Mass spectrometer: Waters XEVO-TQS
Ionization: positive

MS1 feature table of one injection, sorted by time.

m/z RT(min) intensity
179.098 0.79 1.5e6
174.362 0.80 2.6e6
226.654 0.80 2.5e6
256.929 0.80 2.1e6
217.245 0.80 1.6e6
129.942 0.80 1.4e6
226.782 0.82 3.0e6
217.053 0.82 2.7e6
216.669 0.82 2.5e6
142.935 0.82 2.3e6
118.998 0.82 2.2e6
159.705 0.84 2.9e6
139.031 0.84 2.7e6
143.063 0.84 2.5e6
161.625 0.84 2.0e6
216.861 0.85 3.1e6
120.662 0.85 2.7e6
256.865 0.85 2.6e6
174.170 0.85 2.3e6
129.622 0.85 2.1e6
216.733 0.85 1.7e6
146.584 0.85 1.6e6
111.125 0.85 1.6e6
172.954 0.85 1.6e6
132.055 0.85 1.4e6
142.999 0.87 3.4e6
159.321 0.87 2.9e6
216.989 0.87 2.1e6
143.127 0.87 1.9e6
173.722 0.87 1.8e6
173.850 0.89 2.6e6
216.541 0.89 2.5e6
139.095 0.89 2.3e6
217.181 0.89 2.0e6
98.324 0.89 2.0e6
147.096 0.89 1.9e6
146.904 0.89 1.6e6
238.751 0.89 1.6e6
178.970 0.89 1.3e6
278.434 0.90 3.0e6
132.375 0.90 2.1e6
142.679 0.90 2.1e6
177.690 0.90 2.0e6
194.716 0.90 1.6e6
146.456 0.90 1.5e6
159.577 0.90 1.4e6
177.946 0.92 3.0e6
256.545 0.92 2.2e6
256.289 0.92 1.7e6
124.886 0.92 1.7e6
134.295 0.92 1.5e6
217.309 0.92 1.4e6
256.673 0.94 2.8e6
183.963 0.94 2.4e6
159.513 0.94 2.3e6
194.780 0.94 2.1e6
111.061 0.94 2.1e6
162.201 0.94 2.0e6
110.613 0.94 1.9e6
180.506 0.95 2.3e6
177.434 0.95 2.1e6
120.726 0.95 2.1e6
177.754 0.95 1.9e6
194.652 0.95 1.5e6
226.526 0.95 1.3e6
178.842 0.95 1.3e6
176.026 0.97 3.0e6
160.153 0.97 2.7e6
219.358 0.97 2.2e6
147.032 0.97 2.1e6
120.854 0.97 2.0e6
202.396 0.97 1.9e6
256.737 0.99 2.1e6
110.741 0.99 1.9e6
131.799 0.99 1.6e6
61.329 1.00 2.4e6
226.590 1.00 2.2e6
114.773 1.00 1.7e6
74.386 1.00 1.5e6
121.110 1.00 1.4e6
191.451 1.00 1.3e6
138.711 1.02 2.0e6
139.991 1.02 1.8e6
180.314 1.02 1.3e6
132.055 1.02 1.3e6
256.801 1.04 2.5e6
219.294 1.04 2.2e6
179.034 1.04 1.8e6
160.217 1.04 1.8e6
191.515 1.04 1.6e6
300.836 1.04 1.6e6
201.948 1.04 1.5e6
274.850 1.04 1.4e6
159.641 1.05 2.6e6
118.934 1.05 2.5e6
257.057 1.05 2.3e6
161.561 1.05 2.0e6
138.391 1.05 2.0e6
160.089 1.05 1.9e6
138.903 1.05 1.8e6
139.159 1.05 1.8e6
179.098 1.05 1.8e6
129.686 1.05 1.6e6
133.847 1.07 2.4e6
172.762 1.07 2.3e6
124.758 1.07 1.7e6
173.530 1.07 1.6e6
177.882 1.07 1.6e6
161.689 1.07 1.6e6
181.211 1.07 1.6e6
137.751 1.09 2.9e6
122.198 1.09 2.4e6
183.771 1.09 2.0e6
256.929 1.09 1.9e6
110.613 1.09 1.8e6
194.844 1.09 1.8e6
194.908 1.09 1.7e6
119.190 1.09 1.7e6
217.501 1.09 1.6e6
111.125 1.10 2.2e6
119.446 1.10 2.1e6
194.716 1.10 1.7e6
142.615 1.10 1.5e6
203.228 1.12 2.7e6
183.899 1.12 2.2e6
120.534 1.12 1.9e6
120.662 1.12 1.7e6
133.655 1.12 1.7e6
122.262 1.12 1.6e6
194.780 1.12 1.6e6
149.464 1.12 1.6e6
146.712 1.12 1.6e6
138.199 1.14 3.0e6
146.776 1.14 2.2e6
118.870 1.14 1.9e6
194.972 1.14 1.9e6
139.607 1.14 1.7e6
178.202 1.14 1.6e6
138.647 1.14 1.6e6
256.417 1.15 2.2e6
142.551 1.15 1.7e6
139.799 1.15 1.6e6
227.422 1.15 1.4e6
142.871 1.17 2.4e6
74.386 1.17 2.2e6
195.164 1.17 1.7e6
146.648 1.17 1.4e6
174.106 1.19 2.6e6
175.322 1.19 2.2e6
133.335 1.19 2.0e6
137.431 1.19 1.5e6
122.006 1.20 2.7e6
162.009 1.20 2.6e6
162.073 1.20 2.2e6
202.460 1.20 2.1e6
217.181 1.20 1.8e6
111.189 1.20 1.6e6
142.807 1.22 2.6e6
121.238 1.22 2.3e6
191.323 1.22 2.3e6
178.074 1.22 2.3e6
120.854 1.22 2.2e6
256.481 1.22 2.0e6
174.170 1.22 1.8e6
130.134 1.22 1.6e6
133.783 1.22 1.4e6
98.388 1.24 3.4e6
184.091 1.24 2.0e6
119.126 1.24 1.6e6
177.434 1.24 1.3e6
274.530 1.25 2.8e6
183.835 1.25 2.4e6
148.312 1.25 2.3e6
216.477 1.25 2.1e6
132.439 1.25 2.0e6
139.863 1.25 2.0e6
147.160 1.25 1.9e6
161.433 1.25 1.6e6
146.904 1.25 1.4e6
180.378 1.25 1.2e6
149.336 1.25 1.2e6
260.897 1.25 1.2e6
121.174 1.27 2.6e6
120.278 1.27 2.3e6
110.933 1.27 2.2e6
143.063 1.27 2.1e6
118.742 1.27 2.0e6
119.062 1.27 1.9e6
146.456 1.27 1.7e6
129.942 1.27 1.7e6
161.497 1.27 1.3e6
427.438 1.29 2.3e6
137.495 1.29 2.2e6
130.262 1.29 1.3e6
256.801 1.30 2.4e6
176.282 1.30 2.3e6
195.100 1.30 2.2e6
195.036 1.30 2.2e6
177.882 1.30 2.1e6
274.914 1.30 1.2e6
159.897 1.32 2.7e6
159.577 1.32 2.2e6
134.295 1.32 2.1e6
125.078 1.32 1.5e6
216.861 1.34 2.6e6
180.570 1.34 2.5e6
161.369 1.34 2.5e6
120.918 1.34 2.4e6
121.558 1.34 1.9e6
133.975 1.34 1.6e6
131.351 1.35 2.7e6
159.321 1.35 2.3e6
173.914 1.35 2.3e6
118.870 1.35 1.9e6
173.978 1.35 1.7e6
143.127 1.37 2.4e6
191.579 1.37 2.2e6
217.693 1.37 1.9e6
146.648 1.37 1.8e6
129.814 1.37 1.8e6
138.007 1.39 2.5e6
141.911 1.39 1.9e6
191.643 1.39 1.8e6
142.615 1.39 1.7e6
118.806 1.39 1.7e6
110.677 1.39 1.7e6
134.167 1.39 1.6e6
143.255 1.39 1.4e6
258.401 1.39 1.3e6
179.034 1.40 2.1e6
138.711 1.40 2.0e6
219.294 1.40 1.8e6
282.979 1.40 1.5e6
191.515 1.40 1.3e6
202.780 1.42 2.7e6
217.117 1.42 2.7e6
161.945 1.42 2.5e6
216.733 1.42 2.5e6
279.266 1.42 2.2e6
162.137 1.42 2.2e6
138.263 1.42 1.9e6
134.039 1.44 2.3e6
180.506 1.44 2.0e6
427.950 1.44 1.7e6
118.101 1.44 1.7e6
139.671 1.44 1.5e6
150.424 1.45 2.5e6
202.460 1.45 2.4e6
256.545 1.45 2.4e6
110.805 1.45 2.1e6
178.138 1.45 2.1e6
427.758 1.45 2.0e6
257.121 1.45 1.9e6
174.362 1.45 1.5e6
133.655 1.45 1.4e6
178.778 1.45 1.4e6
139.479 1.45 1.3e6
201.884 1.45 1.2e6
180.826 1.47 2.9e6
121.622 1.47 2.8e6
256.993 1.47 2.5e6
163.289 1.47 2.1e6
427.566 1.47 2.1e6
178.074 1.47 2.0e6
204.124 1.47 1.9e6
118.998 1.47 1.7e6
161.625 1.47 1.7e6
138.647 1.47 1.5e6
260.961 1.47 1.4e6
135.319 1.49 2.3e6
133.591 1.49 1.9e6
119.062 1.49 1.7e6
159.513 1.50 3.0e6
142.935 1.50 2.8e6
147.032 1.50 2.2e6
130.262 1.50 2.2e6
227.358 1.50 1.9e6
177.818 1.50 1.8e6
183.899 1.50 1.6e6
300.900 1.50 1.5e6
120.726 1.52 2.1e6
256.353 1.52 2.0e6
217.757 1.52 1.7e6
184.219 1.52 1.4e6
177.946 1.54 2.2e6
257.057 1.54 1.9e6
120.598 1.54 1.8e6
161.881 1.55 2.8e6
150.296 1.55 2.4e6
146.712 1.55 2.4e6
138.839 1.55 2.2e6
146.904 1.55 2.0e6
195.100 1.55 2.0e6
139.351 1.55 1.6e6
192.667 1.55 1.4e6
116.181 1.55 1.3e6
147.160 1.55 1.3e6
139.927 1.55 1.2e6
194.972 1.57 2.2e6
133.719 1.57 1.9e6
111.125 1.57 1.8e6
149.464 1.57 1.6e6
129.686 1.57 1.5e6
139.863 1.57 1.5e6
181.082 1.59 2.6e6
161.753 1.59 2.4e6
161.817 1.59 2.2e6
219.294 1.59 2.2e6
75.282 1.59 2.2e6
120.470 1.59 2.1e6
120.918 1.59 1.9e6
110.549 1.59 1.9e6
141.911 1.59 1.7e6
142.487 1.59 1.7e6
178.842 1.59 1.6e6
118.870 1.60 3.4e6
216.669 1.60 2.5e6
216.989 1.60 2.5e6
217.053 1.60 2.2e6
133.975 1.60 1.9e6
202.140 1.60 1.5e6
176.282 1.62 2.4e6
138.199 1.62 2.1e6
174.362 1.62 1.9e6
278.370 1.62 1.8e6
138.583 1.62 1.8e6
142.551 1.62 1.8e6
129.750 1.62 1.8e6
120.406 1.62 1.8e6
175.322 1.62 1.4e6
159.385 1.64 2.8e6
194.780 1.64 1.9e6
132.375 1.64 1.7e6
141.783 1.64 1.7e6
159.961 1.65 2.7e6
159.577 1.65 2.6e6
149.592 1.65 2.5e6
137.431 1.65 1.9e6
178.138 1.65 1.7e6
217.309 1.65 1.5e6
132.055 1.65 1.1e6
177.754 1.67 2.4e6
260.769 1.67 1.8e6
139.287 1.67 1.6e6
133.271 1.67 1.4e6
111.061 1.69 2.3e6
191.771 1.69 1.9e6
110.613 1.69 1.6e6
180.570 1.70 2.9e6
110.741 1.70 1.8e6
121.622 1.70 1.8e6
172.762 1.70 1.3e6
180.890 1.72 2.9e6
227.294 1.72 2.6e6
110.869 1.72 2.2e6
183.643 1.72 1.5e6
161.561 1.72 1.4e6
181.211 1.72 1.3e6
122.070 1.74 2.1e6
120.662 1.74 2.0e6
146.776 1.74 1.9e6
146.904 1.74 1.9e6
110.677 1.74 1.8e6
160.089 1.75 2.9e6
146.968 1.75 2.1e6
216.605 1.75 2.1e6
217.949 1.75 2.0e6
118.678 1.75 1.8e6
191.579 1.75 1.8e6
141.975 1.75 1.6e6
174.234 1.75 1.4e6
300.836 1.75 1.2e6
175.578 1.77 3.0e6
256.673 1.77 2.3e6
146.648 1.77 2.1e6
178.842 1.77 2.0e6
217.885 1.77 2.0e6
177.626 1.77 1.9e6
146.584 1.77 1.8e6
134.295 1.77 1.8e6
121.046 1.77 1.7e6
200.924 1.77 1.7e6
180.442 1.79 2.1e6
120.790 1.79 2.0e6
121.558 1.79 2.0e6
257.121 1.79 1.9e6
142.615 1.79 1.8e6
138.647 1.79 1.4e6
175.322 1.80 3.0e6
161.689 1.80 2.3e6
226.590 1.80 2.3e6
61.329 1.80 2.1e6
183.707 1.80 2.1e6
279.330 1.80 1.9e6
161.817 1.80 1.9e6
132.055 1.80 1.8e6
149.336 1.80 1.7e6
139.927 1.80 1.3e6
159.321 1.82 2.9e6
138.711 1.82 2.7e6
